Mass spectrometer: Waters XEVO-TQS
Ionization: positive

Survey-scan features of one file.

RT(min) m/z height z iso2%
15.26 149.016 2.5e7 - -
15.26 148.952 2.3e7 - -
15.26 148.696 2.3e7 - -
15.26 149.144 2.1e7 - -
15.26 148.824 2.1e7 - -
15.26 149.080 2.0e7 - -
15.26 148.632 1.9e7 - -
15.26 148.760 1.7e7 - -
15.26 149.208 1.6e7 - -
15.26 148.568 1.5e7 - -
15.26 228.062 1.4e7 - -
15.26 227.870 1.4e7 - -
15.26 166.745 1.4e7 - -
15.26 166.809 1.3e7 - -
15.26 167.001 1.3e7 - -
15.26 166.937 1.2e7 - -
15.26 166.681 1.2e7 - -
15.26 166.873 1.2e7 - -
15.26 167.065 1.2e7 - -
15.26 227.998 1.1e7 - -
15.26 190.939 1.1e7 - -
15.26 167.129 1.1e7 - -
15.26 190.811 1.1e7 - -
15.26 148.504 1.1e7 - -
15.26 457.009 1.1e7 - -
15.26 456.817 1.1e7 - -
15.26 167.193 1.0e7 - -
15.26 456.945 9.9e6 - -
15.26 457.073 9.4e6 - -
15.26 166.617 9.3e6 - -
15.26 166.553 9.2e6 - -
15.26 456.881 8.8e6 - -
15.26 149.272 8.7e6 - -
15.31 246.816 9.9e6 - -
15.31 190.747 9.7e6 - -
15.31 246.880 8.9e6 - -
15.31 246.688 8.4e6 - -
15.31 264.929 8.0e6 - -
15.31 265.121 7.9e6 - -
15.37 257.953 2.1e7 - -
